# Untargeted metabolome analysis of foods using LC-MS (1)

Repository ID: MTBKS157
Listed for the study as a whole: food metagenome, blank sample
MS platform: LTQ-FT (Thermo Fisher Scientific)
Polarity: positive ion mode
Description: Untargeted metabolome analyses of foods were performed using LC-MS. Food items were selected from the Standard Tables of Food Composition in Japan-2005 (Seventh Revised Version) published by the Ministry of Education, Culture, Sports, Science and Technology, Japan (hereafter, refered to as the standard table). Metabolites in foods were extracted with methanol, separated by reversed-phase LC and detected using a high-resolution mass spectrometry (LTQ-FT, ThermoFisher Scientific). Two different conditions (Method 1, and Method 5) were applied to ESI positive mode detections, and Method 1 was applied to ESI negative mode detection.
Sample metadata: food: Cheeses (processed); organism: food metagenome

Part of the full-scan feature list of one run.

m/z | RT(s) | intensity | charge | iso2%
540.309 | 2496 | 3.8e6 | 2 | -
577.815 | 2496 | 3.4e6 | 2 | -
707.234 | 2496 | 3.3e6 | - | -
707.067 | 2496 | 2.6e6 | 3 | -
530.298 | 2496 | 1.8e6 | 1 | -
707.568 | 2496 | 1.7e6 | - | -
899.964 | 2496 | 1.4e6 | - | -
439.292 | 2500 | 4.7e6 | 1 | 4
617.935 | 2500 | 2.9e6 | - | -
618.136 | 2500 | 2.7e6 | - | -
772.168 | 2500 | 2.4e6 | 2 | -
772.418 | 2500 | 2.4e6 | - | -
848.480 | 2500 | 2.0e6 | - | -
618.336 | 2500 | 1.8e6 | - | -
617.734 | 2500 | 1.8e6 | 1 | -
848.681 | 2500 | 1.7e6 | - | -
848.279 | 2500 | 1.6e6 | - | -
771.917 | 2500 | 1.5e6 | - | -
792.463 | 2504 | 1.5e7 | 1 | 11
546.774 | 2504 | 6.1e6 | 2 | -
438.737 | 2504 | 4.9e6 | 2 | -
876.467 | 2504 | 3.0e6 | - | -
731.384 | 2504 | 2.1e6 | 1 | -
1129.559 | 2504 | 1.8e6 | 1 | -
565.282 | 2504 | 1.7e6 | 2 | -
1008.575 | 2509 | 1.8e7 | 1 | 17
504.791 | 2509 | 5.2e6 | 2 | -
869.476 | 2509 | 2.0e6 | 3 | -
965.569 | 2513 | 2.4e7 | 1 | 17
483.288 | 2513 | 9.5e6 | 2 | -
610.323 | 2517 | 3.7e7 | 2 | -
1219.644 | 2517 | 2.8e6 | - | -
987.540 | 2517 | 2.0e6 | 1 | -
882.003 | 2517 | 1.6e6 | 2 | -
755.431 | 2521 | 1.6e8 | 1 | 8
755.932 | 2521 | 4.1e7 | 1 | -
545.801 | 2521 | 1.6e7 | 2 | -
1132.647 | 2521 | 6.2e6 | 2 | -
860.501 | 2521 | 3.8e6 | 2 | -
378.721 | 2521 | 3.7e6 | 2 | -
1090.597 | 2521 | 2.6e6 | 1 | -
291.674 | 2521 | 2.1e6 | 2 | -
1022.479 | 2521 | 1.7e6 | 1 | -
869.485 | 2525 | 2.0e6 | - | -
869.235 | 2525 | 1.7e6 | - | -
509.788 | 2534 | 1.9e7 | 2 | -
1018.571 | 2534 | 5.4e6 | 1 | -
659.341 | 2534 | 2.1e6 | 1 | -
318.181 | 2534 | 1.7e6 | - | -
642.336 | 2538 | 7.4e6 | 2 | -
962.434 | 2538 | 6.6e6 | 1 | -
633.360 | 2538 | 5.5e6 | 1 | -
627.339 | 2538 | 4.3e6 | 2 | -
1097.571 | 2538 | 3.8e6 | 2 | -
632.857 | 2538 | 1.9e6 | 1 | -
732.049 | 2538 | 1.6e6 | 1 | -
562.296 | 2538 | 1.5e6 | 2 | -
761.060 | 2543 | 2.7e6 | 3 | -
313.155 | 2547 | 7.2e6 | 1 | -
845.413 | 2551 | 2.9e6 | 2 | -
814.468 | 2555 | 3.5e7 | 1 | 12
907.172 | 2555 | 4.8e6 | 3 | -
740.457 | 2555 | 2.7e6 | 1 | -
408.239 | 2555 | 2.3e6 | 2 | -
998.527 | 2555 | 1.6e6 | 2 | -
670.855 | 2560 | 4.6e6 | 2 | -
704.703 | 2560 | 2.7e6 | 3 | -
783.604 | 2564 | 9.0e6 | 1 | -
783.437 | 2564 | 6.8e6 | 3 | -
783.939 | 2564 | 5.8e6 | - | -
940.326 | 2564 | 4.7e6 | - | -
940.125 | 2564 | 4.3e6 | - | -
671.805 | 2564 | 4.1e6 | - | -
671.947 | 2564 | 3.5e6 | - | -
939.923 | 2564 | 3.4e6 | - | -
709.407 | 2564 | 3.4e6 | 2 | -
940.527 | 2564 | 3.2e6 | - | -
671.660 | 2564 | 2.7e6 | - | -
672.091 | 2564 | 2.5e6 | - | -
783.271 | 2564 | 2.2e6 | - | -
940.728 | 2564 | 1.7e6 | - | -
672.233 | 2564 | 1.4e6 | - | -
615.372 | 2569 | 2.7e6 | - | -
650.686 | 2574 | 1.2e8 | 3 | -
975.526 | 2574 | 2.8e7 | 2 | -
839.953 | 2574 | 1.8e7 | 2 | -
977.520 | 2574 | 6.5e6 | 1 | -
560.639 | 2574 | 2.5e6 | 3 | -
807.433 | 2578 | 5.0e6 | 3 | -
559.323 | 2583 | 4.9e7 | 2 | -
943.513 | 2583 | 3.5e7 | 1 | 14
1117.641 | 2583 | 9.8e6 | - | -
511.807 | 2583 | 3.7e6 | 2 | -
873.971 | 2583 | 1.6e6 | 2 | -
883.469 | 2587 | 1.6e7 | 2 | -
794.443 | 2587 | 5.1e6 | 2 | -
589.315 | 2587 | 2.3e6 | 3 | -
738.385 | 2587 | 1.9e6 | - | -
472.761 | 2587 | 1.6e6 | - | -
471.246 | 2592 | 3.8e6 | - | -
664.874 | 2601 | 4.4e6 | - | -
797.449 | 2601 | 4.3e6 | - | -
816.950 | 2601 | 2.9e6 | 2 | -
946.499 | 2601 | 2.8e6 | 3 | -
453.739 | 2601 | 2.8e6 | 2 | -
599.302 | 2601 | 2.0e6 | 2 | -
1197.599 | 2601 | 1.5e6 | 1 | -
664.541 | 2601 | 1.4e6 | 1 | -
797.650 | 2606 | 4.8e6 | - | -
797.850 | 2606 | 3.7e6 | - | -
664.708 | 2606 | 3.6e6 | 3 | -
765.996 | 2606 | 2.8e6 | - | -
766.139 | 2606 | 2.7e6 | - | -
893.325 | 2606 | 2.7e6 | 2 | -
893.994 | 2606 | 2.7e6 | - | -
766.282 | 2606 | 2.5e6 | - | -
798.050 | 2606 | 2.4e6 | - | -
665.209 | 2606 | 2.0e6 | - | -
797.248 | 2606 | 1.9e6 | 1 | -
894.164 | 2606 | 1.9e6 | - | -
765.853 | 2606 | 1.8e6 | - | -
766.425 | 2606 | 1.8e6 | - | -
996.810 | 2606 | 1.7e6 | - | -
996.560 | 2606 | 1.5e6 | 2 | -
958.469 | 2610 | 2.6e6 | 1 | 18
863.437 | 2610 | 1.7e6 | 1 | -
623.844 | 2614 | 7.6e7 | 2 | -
1246.687 | 2614 | 1.0e7 | 1 | 24
971.495 | 2614 | 1.4e6 | - | -
891.533 | 2618 | 3.1e7 | 1 | 14
446.269 | 2618 | 8.3e6 | 2 | -
592.580 | 2618 | 3.2e6 | - | -
592.329 | 2618 | 2.1e6 | 2 | -
789.440 | 2618 | 1.5e6 | 3 | -
926.503 | 2622 | 1.1e7 | 1 | 17
978.566 | 2622 | 6.0e6 | 1 | 16
463.754 | 2622 | 4.8e6 | 2 | -
489.785 | 2622 | 2.4e6 | 2 | -
1007.506 | 2627 | 1.3e7 | 2 | -
1108.535 | 2627 | 2.9e6 | 2 | -
672.338 | 2627 | 2.1e6 | - | -
946.524 | 2631 | 2.0e6 | 2 | -
1001.513 | 2636 | 5.2e7 | 1 | 19
1002.014 | 2636 | 5.0e6 | 1 | -
501.259 | 2640 | 1.0e7 | 2 | -
926.849 | 2640 | 1.8e6 | 3 | -
812.608 | 2645 | 1.7e6 | - | -
545.790 | 2654 | 2.2e6 | 2 | -
676.344 | 2658 | 9.0e6 | 2 | -
822.442 | 2662 | 1.5e6 | - | -
806.410 | 2666 | 9.5e7 | 1 | 14
404.210 | 2666 | 5.8e6 | 1 | -
404.711 | 2666 | 1.4e6 | 2 | -
876.141 | 2671 | 3.4e6 | 3 | -
1313.711 | 2671 | 1.9e6 | 2 | -
348.216 | 2675 | 8.1e6 | 2 | -
695.425 | 2675 | 2.8e6 | 1 | -
740.864 | 2675 | 2.1e6 | 1 | -
944.867 | 2675 | 1.6e6 | 3 | -
667.693 | 2684 | 1.7e6 | 3 | -
683.857 | 2689 | 3.5e7 | 2 | -
1001.039 | 2689 | 7.4e6 | 2 | -
619.336 | 2693 | 3.0e7 | 2 | -
1237.669 | 2693 | 2.4e6 | 1 | -
760.626 | 2698 | 2.0e7 | - | -
760.425 | 2698 | 1.8e7 | 1 | -
760.826 | 2698 | 1.6e7 | 1 | -
761.027 | 2698 | 9.0e6 | - | -
760.225 | 2698 | 8.2e6 | 1 | -
950.530 | 2698 | 7.4e6 | - | -
634.022 | 2698 | 6.5e6 | - | -
950.280 | 2698 | 6.0e6 | 2 | -
633.855 | 2698 | 5.5e6 | 3 | -
951.032 | 2698 | 3.1e6 | - | -
798.230 | 2698 | 3.0e6 | - | -
950.029 | 2698 | 2.8e6 | - | -
634.356 | 2698 | 2.8e6 | - | -
633.688 | 2698 | 2.2e6 | 1 | -
798.028 | 2698 | 2.2e6 | - | -
798.430 | 2698 | 2.1e6 | - | -
797.459 | 2698 | 2.1e6 | - | -
798.630 | 2698 | 1.5e6 | - | -
997.535 | 2698 | 1.5e6 | - | -
700.043 | 2702 | 2.1e6 | - | -
925.521 | 2702 | 1.6e6 | - | -
841.428 | 2707 | 3.7e6 | 2 | -
713.874 | 2707 | 3.3e6 | 2 | -
1100.582 | 2711 | 1.2e7 | 1 | 23
550.793 | 2711 | 6.2e6 | 2 | -
513.288 | 2711 | 4.6e6 | 2 | -
1025.570 | 2711 | 4.2e6 | 1 | 19
1064.192 | 2711 | 3.8e6 | - | -
864.955 | 2716 | 4.6e6 | 2 | -
886.825 | 2716 | 4.6e6 | 3 | -
524.314 | 2716 | 3.2e6 | 2 | -
886.658 | 2716 | 2.9e6 | 3 | -
700.715 | 2720 | 3.9e6 | 3 | -
1309.628 | 2725 | 9.6e6 | 2 | -
1050.572 | 2725 | 9.1e6 | 2 | -
873.421 | 2725 | 7.5e6 | 3 | -
405.237 | 2730 | 2.1e7 | 2 | -
809.468 | 2730 | 1.3e7 | 1 | -
576.351 | 2730 | 4.8e6 | 2 | -
675.870 | 2730 | 2.0e6 | - | -
883.832 | 2730 | 1.9e6 | 3 | -
675.620 | 2730 | 1.5e6 | 2 | -
526.780 | 2734 | 5.1e7 | 2 | -
1053.559 | 2734 | 9.2e6 | 1 | -
761.408 | 2738 | 2.8e6 | 2 | -
1079.503 | 2738 | 2.5e6 | - | -
920.181 | 2743 | 2.4e6 | 3 | -
942.849 | 2743 | 2.0e6 | 3 | -
943.839 | 2743 | 1.5e6 | - | -
778.438 | 2747 | 2.0e6 | - | -
669.868 | 2752 | 1.5e6 | 2 | -
469.759 | 2756 | 1.9e7 | 2 | -
938.512 | 2756 | 6.3e6 | 1 | -
1130.616 | 2756 | 2.9e6 | 3 | -
821.954 | 2761 | 2.9e6 | - | -
709.994 | 2761 | 2.5e6 | - | -
709.794 | 2761 | 2.1e6 | - | -
765.406 | 2761 | 1.6e6 | 2 | -
710.390 | 2761 | 1.5e6 | - | -
763.408 | 2765 | 4.6e6 | 2 | -
983.758 | 2781 | 3.8e7 | - | -
983.961 | 2781 | 3.6e7 | - | -
984.160 | 2781 | 3.0e7 | - | -
984.359 | 2781 | 1.6e7 | - | -
983.361 | 2781 | 8.7e6 | - | -
819.965 | 2781 | 3.9e6 | - | -
863.433 | 2781 | 3.8e6 | 1 | -
819.799 | 2781 | 3.0e6 | - | -
448.766 | 2781 | 2.7e6 | 2 | -
896.527 | 2781 | 2.1e6 | 1 | -
983.559 | 2785 | 2.6e7 | - | -
940.942 | 2790 | 1.3e7 | - | -
940.740 | 2790 | 1.3e7 | 1 | -
941.142 | 2790 | 1.1e7 | - | -
940.539 | 2790 | 9.8e6 | 1 | -
1107.114 | 2790 | 5.7e6 | 2 | -
941.344 | 2790 | 5.5e6 | - | -
773.434 | 2790 | 4.3e6 | 1 | -
738.411 | 2790 | 3.4e6 | 3 | -
940.337 | 2790 | 3.1e6 | - | -
1006.577 | 2790 | 3.1e6 | - | -
1006.378 | 2790 | 3.1e6 | - | -
784.118 | 2790 | 2.0e6 | - | -
1023.979 | 2794 | 6.3e7 | - | -
1023.785 | 2794 | 6.2e7 | - | -
1024.174 | 2794 | 4.8e7 | - | -
1023.596 | 2794 | 4.3e7 | - | -
1024.367 | 2794 | 3.2e7 | - | -
638.320 | 2794 | 1.6e7 | 1 | 9
853.319 | 2794 | 5.3e6 | 3 | -
853.150 | 2794 | 3.5e6 | 3 | -
852.980 | 2794 | 1.4e6 | - | -
1150.634 | 2798 | 4.4e6 | 2 | -
767.423 | 2798 | 2.6e6 | 3 | -
795.229 | 2798 | 1.4e6 | - | -
583.323 | 2803 | 7.1e6 | 2 | -
1046.594 | 2806 | 2.5e7 | - | -
1046.406 | 2806 | 2.4e7 | - | -
677.368 | 2806 | 4.1e6 | 1 | -
872.165 | 2806 | 3.3e6 | 2 | -
872.335 | 2806 | 3.0e6 | - | -
614.305 | 2810 | 1.9e6 | - | -
607.336 | 2814 | 6.8e6 | 2 | -
1213.665 | 2814 | 6.1e6 | 1 | -
552.825 | 2818 | 1.1e7 | 2 | -
748.370 | 2818 | 3.0e6 | 1 | -
776.427 | 2822 | 2.6e6 | 2 | -
650.852 | 2825 | 5.8e6 | 2 | -
572.345 | 2837 | 4.2e6 | 1 | -
632.857 | 2841 | 1.0e7 | 2 | -
806.410 | 2846 | 1.1e8 | 1 | 14
845.531 | 2851 | 2.6e6 | - | -
819.951 | 2851 | 2.3e6 | 2 | -
661.872 | 2862 | 3.8e6 | 2 | -
697.379 | 2866 | 3.2e7 | 2 | -
578.808 | 2866 | 9.7e6 | 2 | -
546.275 | 2866 | 3.0e6 | 1 | -
1393.751 | 2866 | 2.7e6 | 1 | -
1157.616 | 2866 | 2.6e6 | 1 | -
625.403 | 2871 | 2.6e6 | - | -
963.797 | 2874 | 1.5e6 | - | -
941.038 | 2883 | 2.1e7 | 2 | -
795.477 | 2883 | 6.4e6 | 2 | -
627.693 | 2883 | 4.5e6 | 3 | -
897.712 | 2898 | 1.6e7 | - | -
897.913 | 2898 | 1.4e7 | - | -
1121.889 | 2898 | 1.4e7 | - | -
1121.639 | 2898 | 1.1e7 | - | -
1122.389 | 2898 | 9.0e6 | - | -
898.313 | 2898 | 6.6e6 | - | -
905.477 | 2919 | 5.9e7 | 1 | 16
453.242 | 2919 | 1.4e7 | 2 | -
671.413 | 2923 | 5.2e6 | 1 | -
678.362 | 2931 | 1.3e7 | 2 | -
997.580 | 2931 | 6.1e6 | 2 | -
665.388 | 2931 | 1.6e6 | 3 | -
628.341 | 2936 | 2.2e7 | 2 | -
1255.678 | 2936 | 6.4e6 | 1 | 31
793.520 | 2936 | 1.6e6 | - | -
959.518 | 2957 | 1.7e6 | - | -
927.834 | 2973 | 3.2e6 | - | -
927.669 | 2973 | 3.0e6 | 3 | -
928.163 | 2973 | 1.9e6 | - | -
715.911 | 2980 | 3.8e6 | 2 | -
808.790 | 2980 | 1.7e6 | 3 | -
658.890 | 2980 | 1.7e6 | 2 | -
1212.683 | 2980 | 1.5e6 | 2 | -
891.479 | 2985 | 3.0e7 | 2 | -
1124.103 | 2985 | 1.6e7 | 1 | -
1123.854 | 2985 | 1.3e7 | 2 | -
1124.598 | 2985 | 1.1e7 | - | -
1123.622 | 2985 | 4.8e6 | - | -
899.483 | 2985 | 1.9e6 | 1 | -
899.684 | 2985 | 1.8e6 | - | -
594.656 | 2985 | 1.5e6 | 3 | -
942.007 | 2994 | 2.4e6 | 2 | -
1256.680 | 2994 | 2.1e6 | - | -
1255.336 | 2994 | 1.9e6 | 3 | -
1054.120 | 2999 | 3.5e7 | 2 | -
703.083 | 2999 | 1.4e7 | 3 | -
1074.330 | 3004 | 2.7e6 | - | -
1031.066 | 3004 | 2.4e6 | 1 | -
1074.078 | 3004 | 2.0e6 | 2 | -
1038.958 | 3004 | 1.7e6 | - | -
1074.833 | 3004 | 1.5e6 | - | -
1031.566 | 3004 | 1.4e6 | - | -
967.023 | 3009 | 4.3e7 | 1 | -
966.772 | 3009 | 3.8e7 | 2 | -
967.524 | 3009 | 2.2e7 | 1 | -
966.522 | 3009 | 1.7e7 | - | -
1288.368 | 3009 | 1.3e7 | 3 | -
773.820 | 3009 | 3.7e6 | - | -
773.620 | 3009 | 3.6e6 | - | -
774.020 | 3009 | 3.0e6 | - | -
774.220 | 3009 | 1.7e6 | - | -
931.516 | 3014 | 1.0e7 | - | -
931.266 | 3014 | 9.5e6 | 2 | -
932.018 | 3014 | 5.3e6 | - | -
1241.019 | 3014 | 4.5e6 | 3 | -
931.015 | 3014 | 4.3e6 | - | -
1294.698 | 3014 | 1.7e6 | - | -
1294.379 | 3014 | 1.7e6 | - | -
986.563 | 3019 | 2.0e6 | 2 | -
734.904 | 3029 | 1.5e7 | 2 | -
678.378 | 3029 | 6.4e6 | 2 | -
1077.836 | 3029 | 2.1e6 | - | -
1077.581 | 3029 | 1.5e6 | 2 | -
776.927 | 3038 | 1.5e7 | 2 | -
1355.731 | 3041 | 3.0e7 | - | -
1017.054 | 3041 | 3.0e7 | 1 | -
1016.804 | 3041 | 2.6e7 | 2 | -
1355.466 | 3041 | 2.5e7 | - | -
1356.027 | 3041 | 2.5e7 | - | -
1017.555 | 3041 | 1.7e7 | 1 | -
995.046 | 3041 | 1.1e7 | 2 | -
1016.553 | 3041 | 1.1e7 | - | -
1327.046 | 3041 | 8.7e6 | - | -
1327.372 | 3041 | 5.5e6 | - | -
994.796 | 3041 | 5.1e6 | - | -
796.436 | 3041 | 3.3e6 | - | -
813.844 | 3041 | 2.8e6 | - | -
796.236 | 3041 | 2.4e6 | 1 | -
813.642 | 3041 | 2.4e6 | - | -
796.638 | 3041 | 2.3e6 | - | -
814.044 | 3041 | 2.2e6 | - | -
796.837 | 3041 | 1.8e6 | - | -
995.296 | 3044 | 1.3e7 | 1 | -
1326.725 | 3044 | 1.0e7 | - | -
1326.403 | 3044 | 8.9e6 | - | -
995.795 | 3044 | 7.0e6 | - | -
1327.699 | 3044 | 3.0e6 | - | -
770.482 | 3044 | 2.9e6 | 1 | -
968.583 | 3052 | 6.5e6 | 1 | 16
1087.110 | 3057 | 3.2e6 | 2 | -
1130.623 | 3057 | 2.5e6 | 2 | -
484.795 | 3057 | 1.8e6 | 2 | -
725.074 | 3061 | 1.6e6 | 3 | -
754.084 | 3061 | 1.4e6 | 3 | -
1056.575 | 3075 | 2.9e6 | 1 | -
1056.324 | 3075 | 2.4e6 | 2 | -
1057.077 | 3075 | 1.5e6 | - | -
914.505 | 3089 | 1.1e7 | 3 | -
1371.259 | 3093 | 6.0e6 | 2 | -
1052.545 | 3097 | 1.9e8 | 1 | 21
526.777 | 3097 | 4.2e7 | 2 | -
1053.049 | 3097 | 2.1e6 | 1 | -
1127.657 | 3106 | 3.4e6 | 2 | -
885.495 | 3109 | 1.4e7 | 3 | -
1327.740 | 3109 | 7.9e6 | 2 | -
1158.642 | 3119 | 7.9e6 | 2 | -
772.761 | 3119 | 6.9e6 | 3 | -
953.480 | 3119 | 2.2e6 | 1 | -
1198.322 | 3134 | 2.5e6 | 3 | -
899.496 | 3134 | 1.5e6 | - | -
899.246 | 3134 | 1.5e6 | 2 | -
717.388 | 3139 | 2.8e6 | 2 | -
